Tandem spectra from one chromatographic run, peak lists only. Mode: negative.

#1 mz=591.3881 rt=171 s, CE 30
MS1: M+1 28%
75.007, 15%; 85.028, 32%; 92.893, 8%; 99.007, 9%;
110.890, 8%; 113.022, 50%; 130.120, 8%; 130.130, 8%;
149.059, 36%; 175.023, 9%; 368.235, 9%; 400.334, 10%;
415.362, 11%; 591.388, 100%

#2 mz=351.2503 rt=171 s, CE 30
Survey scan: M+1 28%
269.247, 100%; 351.251, 20%

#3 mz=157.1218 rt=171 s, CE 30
75.007, 4%; 82.944, 3%; 93.052, 14%; 96.975, 8%;
98.938, 14%; 113.924, 65%; 157.122, 100%

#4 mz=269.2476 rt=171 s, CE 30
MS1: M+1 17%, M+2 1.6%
269.177, 1%; 269.247, 100%; 269.301, 1%

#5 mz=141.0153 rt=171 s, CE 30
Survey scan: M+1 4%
77.126, 87%; 82.531, 85%; 126.432, 100%

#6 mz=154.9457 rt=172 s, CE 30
72.991, 1%; 96.908, 1%; 120.136, 1%; 154.946, 100%

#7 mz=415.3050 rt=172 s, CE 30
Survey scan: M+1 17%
143.015, 10%; 314.873, 100%; 332.885, 19%; 354.868, 15%;
378.863, 15%

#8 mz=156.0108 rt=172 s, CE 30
79.979, 4%; 92.049, 49%; 156.011, 100%

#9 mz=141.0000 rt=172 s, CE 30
80.893, 100%; 112.664, 95%; 133.540, 89%

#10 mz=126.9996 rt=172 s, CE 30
78.643, 92%; 79.166, 100%; 79.580, 84%

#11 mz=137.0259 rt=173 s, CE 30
76.968, 20%; 94.979, 100%

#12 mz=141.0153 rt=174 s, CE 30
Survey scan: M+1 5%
76.974, 81%; 119.867, 81%; 127.083, 93%; 141.018, 100%

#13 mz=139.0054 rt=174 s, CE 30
96.958, 100%; 120.563, 4%; 139.005, 31%

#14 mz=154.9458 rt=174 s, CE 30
72.991, 1%; 79.908, 1%; 154.946, 100%

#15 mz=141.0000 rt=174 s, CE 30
77.344, 94%; 136.698, 100%

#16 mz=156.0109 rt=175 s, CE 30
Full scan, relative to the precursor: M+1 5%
78.972, 3%; 79.979, 2%; 92.049, 47%; 156.011, 100%

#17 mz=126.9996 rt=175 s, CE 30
116.981, 100%

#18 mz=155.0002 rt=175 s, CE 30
72.991, 100%; 133.048, 39%; 135.028, 48%

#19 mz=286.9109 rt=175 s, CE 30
214.912, 7%; 232.923, 100%

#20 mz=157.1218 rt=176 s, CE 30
75.007, 5%; 93.053, 7%; 96.975, 4%; 98.937, 12%;
113.925, 45%; 157.122, 100%

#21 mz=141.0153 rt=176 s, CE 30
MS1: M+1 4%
89.213, 100%

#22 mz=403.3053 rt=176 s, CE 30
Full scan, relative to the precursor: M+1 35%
224.888, 24%; 282.195, 26%; 283.279, 27%; 403.307, 100%

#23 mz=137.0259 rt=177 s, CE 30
94.979, 100%; 101.203, 9%; 117.481, 8%

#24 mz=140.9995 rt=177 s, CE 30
72.668, 100%; 78.818, 81%; 109.659, 94%

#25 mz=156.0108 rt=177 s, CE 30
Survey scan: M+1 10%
79.979, 4%; 92.049, 44%; 156.011, 100%

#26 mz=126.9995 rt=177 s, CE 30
73.538, 100%

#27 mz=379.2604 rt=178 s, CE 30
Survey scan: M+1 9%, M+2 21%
76.266, 56%; 155.504, 54%; 179.181, 52%; 181.599, 48%;
201.224, 100%; 249.451, 65%; 314.874, 74%

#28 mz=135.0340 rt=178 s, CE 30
72.873, 100%

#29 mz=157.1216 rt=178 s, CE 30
75.007, 7%; 93.052, 8%; 96.975, 8%; 98.937, 15%;
98.970, 6%; 113.925, 58%; 157.122, 100%

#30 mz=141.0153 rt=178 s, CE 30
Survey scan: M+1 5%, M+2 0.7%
73.995, 73%; 87.962, 85%; 90.861, 73%; 98.940, 92%;
103.963, 87%; 104.058, 80%; 106.951, 81%; 118.050, 100%;
128.850, 82%; 129.145, 85%

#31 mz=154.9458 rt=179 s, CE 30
72.991, 1%; 91.055, 1%; 92.049, 1%; 154.946, 100%

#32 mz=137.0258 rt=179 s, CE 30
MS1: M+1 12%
76.968, 32%; 94.979, 100%

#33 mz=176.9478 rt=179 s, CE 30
94.979, 13%; 156.941, 100%; 158.937, 9%; 176.948, 18%

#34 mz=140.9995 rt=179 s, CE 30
94.001, 100%

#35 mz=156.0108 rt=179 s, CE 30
79.980, 3%; 92.049, 45%; 156.011, 100%

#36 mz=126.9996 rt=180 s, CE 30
72.075, 95%; 75.898, 93%; 92.033, 93%; 96.911, 100%

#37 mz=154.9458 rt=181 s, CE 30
154.946, 100%

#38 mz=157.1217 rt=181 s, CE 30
75.007, 3%; 93.052, 5%; 96.975, 3%; 98.937, 11%;
113.096, 2%; 113.925, 48%; 157.122, 100%

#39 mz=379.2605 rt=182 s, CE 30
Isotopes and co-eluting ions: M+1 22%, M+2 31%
145.151, 46%; 169.804, 42%; 265.859, 46%; 283.264, 69%;
314.873, 100%

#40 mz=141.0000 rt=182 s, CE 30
84.080, 89%; 102.909, 100%; 104.985, 93%

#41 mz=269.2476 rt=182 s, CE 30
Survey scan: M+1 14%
269.220, 2%; 269.248, 100%

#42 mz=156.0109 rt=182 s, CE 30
78.972, 4%; 92.049, 51%; 156.011, 100%

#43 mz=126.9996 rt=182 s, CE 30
71.615, 86%; 91.542, 89%; 101.293, 100%; 116.073, 94%

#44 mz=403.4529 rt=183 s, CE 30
72.145, 43%; 103.275, 45%; 109.369, 44%; 120.650, 46%;
129.201, 48%; 198.021, 100%; 198.041, 94%

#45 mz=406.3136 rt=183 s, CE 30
77.068, 17%; 93.928, 20%; 197.858, 100%; 237.047, 17%;
245.309, 16%; 304.205, 24%; 386.218, 16%; 388.277, 20%

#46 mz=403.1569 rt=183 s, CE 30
127.957, 96%; 175.144, 98%; 190.227, 98%; 205.827, 100%

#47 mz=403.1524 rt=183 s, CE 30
77.964, 74%; 201.933, 85%; 287.904, 100%; 377.673, 87%

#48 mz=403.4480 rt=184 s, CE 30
75.371, 100%; 81.472, 86%; 82.405, 85%; 83.586, 74%;
127.735, 91%; 130.791, 95%; 135.805, 90%; 140.036, 79%;
158.026, 84%; 180.318, 95%; 278.943, 96%

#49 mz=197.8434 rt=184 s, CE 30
87.037, 28%; 95.967, 32%; 122.028, 28%; 132.080, 100%;
134.096, 57%; 194.886, 32%

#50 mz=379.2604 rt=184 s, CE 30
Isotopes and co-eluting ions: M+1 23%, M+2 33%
112.006, 96%; 146.920, 90%; 156.029, 89%; 303.104, 100%

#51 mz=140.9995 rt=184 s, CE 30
75.036, 74%; 81.007, 89%; 95.923, 73%; 102.994, 85%;
108.953, 82%; 124.054, 84%; 125.908, 93%; 131.887, 94%;
138.076, 82%; 141.002, 100%

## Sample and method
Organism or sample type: Homo sapiens
MS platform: Thermo Q Exactive Plus Orbitrap
Time: time point 6
Method: CSH, negative mode
Material: jejunum lumen supernatant
Sample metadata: factor: Time point 6
Study: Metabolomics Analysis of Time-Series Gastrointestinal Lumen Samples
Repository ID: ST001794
